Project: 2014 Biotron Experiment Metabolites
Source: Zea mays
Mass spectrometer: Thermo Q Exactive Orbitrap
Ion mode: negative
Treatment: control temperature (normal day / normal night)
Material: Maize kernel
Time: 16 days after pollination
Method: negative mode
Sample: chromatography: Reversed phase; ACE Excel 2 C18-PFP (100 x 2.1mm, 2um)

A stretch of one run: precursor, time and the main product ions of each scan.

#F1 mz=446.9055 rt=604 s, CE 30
peaks = [
    (174.9558, 100),
    (146.9614, 3),
    (242.9448, 2)
]

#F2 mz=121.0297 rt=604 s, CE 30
peaks = [
    (121.0296, 100),
    (54.1973, 10),
    (79.9456, 10),
    (59.1503, 9),
    (90.8620, 9),
    (50.8589, 8)
]

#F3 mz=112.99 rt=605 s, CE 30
peaks = [
    (68.9951, 100),
    (84.9902, 6)
]

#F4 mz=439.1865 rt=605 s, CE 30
peaks = [
    (149.0607, 100),
    (289.1207, 43),
    (134.0373, 36),
    (274.0953, 13),
    (135.0452, 11),
    (166.9256, 10),
    (162.9277, 8),
    (416.1742, 8)
]

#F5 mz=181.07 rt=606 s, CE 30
peaks = [
    (112.9857, 100),
    (136.9835, 14),
    (86.9859, 13),
    (68.9951, 9),
    (181.0721, 5),
    (92.9195, 2),
    (92.9932, 2),
    (136.9100, 2),
    (113.9891, 2)
]

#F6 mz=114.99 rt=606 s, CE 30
peaks = [
    (68.9951, 100),
    (69.9984, 26),
    (89.0140, 13)
]

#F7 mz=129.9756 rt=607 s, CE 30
peaks = [
    (61.9877, 100),
    (84.9846, 8),
    (102.9880, 3),
    (85.0292, 2)
]

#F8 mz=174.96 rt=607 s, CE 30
peaks = [
    (146.9613, 100),
    (118.9660, 11),
    (174.9561, 9),
    (147.9647, 2)
]

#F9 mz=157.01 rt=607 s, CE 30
peaks = [
    (89.0240, 100),
    (90.0275, 3),
    (128.9000, 2)
]

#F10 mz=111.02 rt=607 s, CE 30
peaks = [
    (59.0131, 100),
    (111.0196, 60)
]

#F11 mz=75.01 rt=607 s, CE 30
peaks = [
    (75.0082, 100),
    (72.9924, 4),
    (70.8906, 1),
    (50.7318, 1),
    (66.9146, 1),
    (71.6708, 1)
]

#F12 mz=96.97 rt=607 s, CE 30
peaks = [
    (78.9585, 100),
    (96.9694, 20)
]

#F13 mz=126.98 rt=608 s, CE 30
peaks = [
    (82.9889, 100),
    (126.9796, 14),
    (82.9455, 5),
    (98.9843, 4),
    (85.8989, 3),
    (91.0513, 3)
]

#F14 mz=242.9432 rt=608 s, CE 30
peaks = [
    (174.9560, 100),
    (146.9613, 76),
    (175.9590, 2)
]

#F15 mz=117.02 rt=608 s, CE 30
peaks = [
    (73.0289, 100),
    (99.9254, 80),
    (117.0194, 32),
    (71.0130, 9),
    (59.0130, 7),
    (73.9789, 7),
    (80.9744, 7)
]

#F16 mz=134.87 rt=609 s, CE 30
peaks = [
    (96.9693, 100),
    (92.1036, 96),
    (65.0139, 86),
    (70.0818, 85),
    (68.0960, 84),
    (54.0304, 83),
    (109.1133, 83),
    (93.9664, 83),
    (77.9634, 78)
]

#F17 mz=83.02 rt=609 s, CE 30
peaks = [
    (64.8891, 100),
    (55.1434, 100),
    (72.9876, 99),
    (58.6426, 88),
    (80.8632, 83)
]

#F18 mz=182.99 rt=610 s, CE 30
peaks = [
    (112.9854, 100),
    (68.9951, 26),
    (113.9890, 3)
]

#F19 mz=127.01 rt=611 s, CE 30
peaks = [
    (82.9889, 100),
    (98.9839, 3)
]

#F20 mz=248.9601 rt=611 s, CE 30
peaks = [
    (112.9857, 100),
    (154.9734, 6),
    (180.9237, 3)
]

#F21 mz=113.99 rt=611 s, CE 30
peaks = [
    (68.9950, 100),
    (84.9904, 5),
    (69.9985, 2)
]

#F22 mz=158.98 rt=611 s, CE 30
peaks = [
    (130.9834, 100),
    (102.9885, 31),
    (131.9845, 11),
    (78.9584, 6),
    (158.9788, 5)
]

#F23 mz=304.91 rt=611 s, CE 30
peaks = [
    (174.9558, 100),
    (146.9612, 46),
    (175.9592, 3),
    (168.9237, 3),
    (237.1069, 3),
    (53.0612, 2)
]

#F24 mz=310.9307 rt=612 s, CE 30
peaks = [
    (174.9561, 100),
    (146.9614, 20)
]

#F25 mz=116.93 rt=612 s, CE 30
peaks = [
    (116.9284, 100),
    (73.0289, 17),
    (99.9255, 13),
    (59.0131, 1),
    (74.0474, 1),
    (64.9412, 1),
    (108.0007, 1),
    (76.9266, 1)
]

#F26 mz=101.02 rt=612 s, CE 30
peaks = [
    (73.0287, 100),
    (57.0336, 27),
    (61.9876, 23)
]

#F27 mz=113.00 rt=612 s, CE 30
peaks = [
    (68.9951, 100),
    (84.9903, 5)
]

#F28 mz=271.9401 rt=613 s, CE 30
peaks = [
    (111.0197, 100),
    (78.9584, 82),
    (112.8528, 20),
    (144.1834, 19),
    (90.9512, 19),
    (112.0374, 19),
    (258.7641, 17)
]

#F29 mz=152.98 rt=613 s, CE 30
peaks = [
    (108.9887, 100),
    (152.9781, 22),
    (64.9983, 15),
    (109.0292, 10),
    (112.9853, 10),
    (81.0352, 2)
]

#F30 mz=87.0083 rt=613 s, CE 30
peaks = [
    (87.0083, 100),
    (59.0130, 5),
    (52.5727, 4),
    (58.9511, 4),
    (61.2252, 4)
]

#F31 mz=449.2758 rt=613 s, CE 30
peaks = [
    (329.2347, 100),
    (78.7996, 22),
    (141.0810, 22),
    (112.4721, 22),
    (117.8555, 20)
]

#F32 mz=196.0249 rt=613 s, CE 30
peaks = [
    (181.0017, 100),
    (196.0249, 48),
    (130.9926, 38),
    (112.9858, 28),
    (152.9046, 27),
    (140.9516, 11),
    (126.9796, 8),
    (128.0353, 6),
    (89.0244, 5),
    (156.8054, 5)
]

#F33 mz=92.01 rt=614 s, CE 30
peaks = [
    (65.0137, 100),
    (65.6954, 18),
    (59.6709, 17),
    (65.3549, 16),
    (57.6817, 15)
]

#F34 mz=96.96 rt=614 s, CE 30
peaks = [
    (78.9585, 100),
    (96.9599, 38)
]

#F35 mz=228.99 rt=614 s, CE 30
peaks = [
    (112.9857, 100),
    (182.9890, 45),
    (68.9952, 10),
    (132.9922, 8),
    (132.9814, 4),
    (92.1106, 2),
    (160.9759, 2),
    (211.1345, 2)
]

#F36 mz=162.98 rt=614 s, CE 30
peaks = [
    (118.9927, 100),
    (94.9945, 6),
    (162.9811, 3)
]

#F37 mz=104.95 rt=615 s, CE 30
peaks = [
    (80.7896, 100),
    (78.7045, 99),
    (61.9301, 97),
    (74.6768, 96),
    (59.1476, 86)
]

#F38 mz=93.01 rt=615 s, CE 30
peaks = [
    (65.0137, 100),
    (69.9191, 94)
]

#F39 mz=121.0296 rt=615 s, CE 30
peaks = [
    (121.0293, 100),
    (59.4024, 16),
    (61.9874, 16),
    (92.2768, 13),
    (100.6814, 13),
    (75.6921, 13),
    (63.6447, 12)
]

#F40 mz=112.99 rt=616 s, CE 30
peaks = [
    (68.9951, 100),
    (84.9903, 7)
]

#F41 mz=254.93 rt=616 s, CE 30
peaks = [
    (186.9408, 100),
    (78.9585, 41),
    (112.9858, 6),
    (63.0157, 5),
    (89.8689, 4),
    (165.0950, 4)
]

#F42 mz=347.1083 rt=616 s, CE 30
peaks = [
    (211.1340, 100),
    (279.1213, 31),
    (112.9854, 24),
    (148.9575, 5),
    (52.9830, 5)
]

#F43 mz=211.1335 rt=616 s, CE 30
peaks = [
    (211.1343, 100),
    (75.0082, 13),
    (78.8265, 12),
    (189.3759, 11),
    (133.5150, 11),
    (59.1015, 10),
    (61.7550, 10)
]

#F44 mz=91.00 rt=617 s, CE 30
peaks = [
    (66.1771, 100),
    (84.6586, 92),
    (76.0013, 92),
    (73.6930, 88),
    (75.7856, 81)
]

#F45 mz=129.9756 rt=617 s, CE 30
peaks = [
    (61.9877, 100),
    (84.9846, 10),
    (87.0450, 4),
    (102.9884, 3),
    (85.0289, 3)
]

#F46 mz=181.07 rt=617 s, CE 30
peaks = [
    (112.9858, 100),
    (86.9859, 15),
    (136.9835, 12),
    (68.9951, 8),
    (181.0727, 5),
    (92.9197, 3),
    (113.9890, 3),
    (92.9933, 3),
    (136.9094, 2),
    (71.0134, 2)
]

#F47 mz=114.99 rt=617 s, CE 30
peaks = [
    (68.9951, 100),
    (69.9984, 42),
    (112.9366, 10)
]

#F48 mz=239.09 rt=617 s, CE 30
peaks = [
    (102.9564, 100),
    (209.0815, 66),
    (239.0921, 56),
    (158.9247, 32),
    (181.0875, 6),
    (112.9858, 5),
    (210.0858, 5),
    (78.9582, 5),
    (142.1399, 3),
    (183.9137, 3)
]

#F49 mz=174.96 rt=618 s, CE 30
peaks = [
    (146.9613, 100),
    (118.9660, 10),
    (174.9561, 9),
    (147.9650, 2)
]

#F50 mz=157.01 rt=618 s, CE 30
peaks = [
    (89.0240, 100),
    (96.9694, 3),
    (88.9877, 2),
    (90.0271, 2)
]

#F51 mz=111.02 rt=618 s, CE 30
peaks = [
    (59.0131, 100),
    (111.0197, 54),
    (66.9936, 8),
    (68.0246, 8),
    (80.0914, 7),
    (83.0132, 6)
]

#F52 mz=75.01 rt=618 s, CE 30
peaks = [
    (75.0082, 100),
    (72.9924, 4),
    (53.9040, 1)
]

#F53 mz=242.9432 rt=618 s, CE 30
peaks = [
    (174.9561, 100),
    (146.9613, 77),
    (175.9586, 2)
]

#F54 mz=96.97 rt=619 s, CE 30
peaks = [
    (78.9585, 100),
    (96.9694, 19)
]

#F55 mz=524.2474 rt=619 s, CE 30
peaks = [
    (456.2604, 100),
    (130.0872, 42),
    (478.2432, 26),
    (346.1992, 19),
    (457.2644, 10),
    (390.1901, 5),
    (388.2083, 4),
    (113.0241, 4),
    (324.2156, 3),
    (479.2463, 3)
]

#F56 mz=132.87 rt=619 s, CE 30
peaks = [
    (132.8679, 100),
    (115.0034, 28),
    (71.0130, 5),
    (96.9694, 3),
    (68.9950, 2)
]

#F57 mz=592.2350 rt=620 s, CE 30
peaks = [
    (456.2604, 100),
    (478.2435, 54),
    (130.0875, 21),
    (346.1993, 18),
    (457.2646, 12),
    (112.9853, 8),
    (479.2461, 5),
    (295.6922, 3),
    (390.1879, 2),
    (242.8142, 2)
]

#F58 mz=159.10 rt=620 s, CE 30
peaks = [
    (130.9837, 100),
    (159.1025, 49),
    (113.0971, 34),
    (102.9884, 25),
    (131.9846, 14),
    (103.9891, 3),
    (78.9582, 2)
]

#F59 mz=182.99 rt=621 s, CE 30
peaks = [
    (112.9854, 100),
    (68.9951, 24),
    (113.9890, 4)
]

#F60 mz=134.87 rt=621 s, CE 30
peaks = [
    (75.0082, 100),
    (109.8720, 85),
    (92.0256, 77),
    (85.0301, 73)
]
